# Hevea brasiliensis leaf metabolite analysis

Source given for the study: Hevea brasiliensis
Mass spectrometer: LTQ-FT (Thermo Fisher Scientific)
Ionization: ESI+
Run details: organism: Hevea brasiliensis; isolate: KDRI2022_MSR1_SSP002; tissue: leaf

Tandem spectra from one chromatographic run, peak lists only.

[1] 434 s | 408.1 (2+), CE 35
mass|rel_int
214.2|120
311.0|999
390.1|50

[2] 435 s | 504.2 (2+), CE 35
mass|rel_int
311.2|186
343.2|186
355.1|351
385.2|177
389.1|372
400.8|178
407.3|607
408.1|521
422.7|277
440.5|182
458.9|172
460.0|372
470.2|175
487.0|999

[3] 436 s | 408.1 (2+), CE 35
mass|rel_int
214.1|85
292.2|63
311.0|999
390.0|194

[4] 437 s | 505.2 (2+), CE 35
mass|rel_int
178.9|171
329.1|999
342.4|155
344.1|538
349.1|304
353.1|184
355.0|196
371.1|281
407.4|358
408.2|154
444.7|160
456.8|174
473.0|403
487.1|899

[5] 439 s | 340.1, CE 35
mass|rel_int
157.1|89
171.1|101
175.1|533
189.0|335
286.9|150
304.7|203
322.1|999

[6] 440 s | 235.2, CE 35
mass|rel_int
86.1|999

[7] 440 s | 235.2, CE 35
mass|rel_int
86.1|999

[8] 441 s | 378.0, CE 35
mass|rel_int
310.0|999

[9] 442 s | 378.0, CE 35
mass|rel_int
310.0|999

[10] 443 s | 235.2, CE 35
mass|rel_int
86.1|999

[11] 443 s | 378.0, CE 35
mass|rel_int
310.0|999

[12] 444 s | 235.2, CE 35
mass|rel_int
86.1|999

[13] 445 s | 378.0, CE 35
mass|rel_int
310.0|999

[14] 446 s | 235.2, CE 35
mass|rel_int
86.1|999

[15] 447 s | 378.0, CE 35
mass|rel_int
310.0|999

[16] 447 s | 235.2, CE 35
mass|rel_int
86.1|999

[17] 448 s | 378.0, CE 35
mass|rel_int
310.0|999

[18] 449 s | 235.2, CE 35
mass|rel_int
86.1|999

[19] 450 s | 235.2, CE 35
mass|rel_int
86.1|999

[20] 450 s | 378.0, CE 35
mass|rel_int
310.0|999

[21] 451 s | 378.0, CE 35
mass|rel_int
310.0|999

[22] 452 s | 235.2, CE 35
mass|rel_int
86.1|999

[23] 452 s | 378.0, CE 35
mass|rel_int
310.0|999

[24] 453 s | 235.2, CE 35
mass|rel_int
86.1|999

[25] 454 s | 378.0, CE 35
mass|rel_int
310.0|999

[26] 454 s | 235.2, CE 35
mass|rel_int
86.1|999

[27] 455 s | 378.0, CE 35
mass|rel_int
310.0|999

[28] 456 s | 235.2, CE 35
mass|rel_int
86.1|999

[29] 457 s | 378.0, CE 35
mass|rel_int
310.0|999

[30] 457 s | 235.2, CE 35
mass|rel_int
86.1|999

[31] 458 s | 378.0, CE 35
mass|rel_int
310.0|999

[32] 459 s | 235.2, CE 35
mass|rel_int
86.1|999

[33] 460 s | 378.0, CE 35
mass|rel_int
310.0|999

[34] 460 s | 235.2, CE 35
mass|rel_int
86.1|999

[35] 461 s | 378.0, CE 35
mass|rel_int
310.0|999

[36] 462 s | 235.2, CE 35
mass|rel_int
86.1|999

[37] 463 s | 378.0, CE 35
mass|rel_int
310.0|999

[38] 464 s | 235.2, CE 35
mass|rel_int
86.1|999

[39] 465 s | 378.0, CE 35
mass|rel_int
310.0|999

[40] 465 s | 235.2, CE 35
mass|rel_int
86.1|999

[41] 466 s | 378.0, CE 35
mass|rel_int
310.0|999

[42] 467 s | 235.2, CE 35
mass|rel_int
86.1|999

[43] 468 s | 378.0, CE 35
mass|rel_int
310.0|999

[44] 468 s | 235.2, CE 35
mass|rel_int
86.1|999

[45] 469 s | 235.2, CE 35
mass|rel_int
86.1|999

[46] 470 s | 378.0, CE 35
mass|rel_int
310.0|999

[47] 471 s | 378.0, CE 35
mass|rel_int
310.0|999

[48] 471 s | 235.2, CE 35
mass|rel_int
86.1|999

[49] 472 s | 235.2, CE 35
mass|rel_int
86.1|999

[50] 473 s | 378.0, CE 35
mass|rel_int
310.0|999

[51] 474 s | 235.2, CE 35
mass|rel_int
86.1|999

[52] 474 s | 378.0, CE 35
mass|rel_int
310.0|999

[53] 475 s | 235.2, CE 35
mass|rel_int
86.1|999

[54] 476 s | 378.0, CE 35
mass|rel_int
310.0|999

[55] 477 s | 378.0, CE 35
mass|rel_int
310.0|999

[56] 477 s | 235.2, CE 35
mass|rel_int
86.1|999

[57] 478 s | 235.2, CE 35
mass|rel_int
86.1|999

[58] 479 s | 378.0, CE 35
mass|rel_int
310.0|999

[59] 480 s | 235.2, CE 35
mass|rel_int
86.1|999

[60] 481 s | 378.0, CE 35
mass|rel_int
310.0|999

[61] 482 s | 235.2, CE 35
mass|rel_int
86.1|999

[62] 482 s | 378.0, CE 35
mass|rel_int
310.0|999

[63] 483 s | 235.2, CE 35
mass|rel_int
86.1|999

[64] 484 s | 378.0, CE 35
mass|rel_int
310.0|999

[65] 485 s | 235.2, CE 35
mass|rel_int
86.1|999

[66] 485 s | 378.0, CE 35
mass|rel_int
309.9|999

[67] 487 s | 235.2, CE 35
mass|rel_int
86.1|999

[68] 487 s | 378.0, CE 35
mass|rel_int
310.0|999

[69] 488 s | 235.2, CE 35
mass|rel_int
86.1|999

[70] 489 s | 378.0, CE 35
mass|rel_int
310.0|999

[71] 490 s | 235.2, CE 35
mass|rel_int
86.1|999

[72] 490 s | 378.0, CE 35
mass|rel_int
310.0|999

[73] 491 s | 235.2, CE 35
mass|rel_int
86.1|999

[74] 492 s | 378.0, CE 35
mass|rel_int
310.0|999

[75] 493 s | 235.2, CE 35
mass|rel_int
86.1|999

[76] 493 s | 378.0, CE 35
mass|rel_int
310.0|999

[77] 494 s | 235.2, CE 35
mass|rel_int
86.1|999

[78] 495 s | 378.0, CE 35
mass|rel_int
310.0|999

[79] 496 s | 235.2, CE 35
mass|rel_int
86.1|999

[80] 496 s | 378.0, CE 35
mass|rel_int
310.0|999

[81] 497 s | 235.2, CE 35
mass|rel_int
86.1|999

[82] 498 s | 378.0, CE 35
mass|rel_int
310.0|999

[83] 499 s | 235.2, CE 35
mass|rel_int
86.1|999

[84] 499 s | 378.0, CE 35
mass|rel_int
310.0|999

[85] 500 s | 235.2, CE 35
mass|rel_int
86.1|999

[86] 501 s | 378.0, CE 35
mass|rel_int
310.0|999

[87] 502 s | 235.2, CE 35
mass|rel_int
86.1|999

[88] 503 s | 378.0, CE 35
mass|rel_int
310.0|999

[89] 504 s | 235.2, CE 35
mass|rel_int
86.1|999

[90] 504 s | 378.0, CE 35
mass|rel_int
310.0|999

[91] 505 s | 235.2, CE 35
mass|rel_int
86.1|999
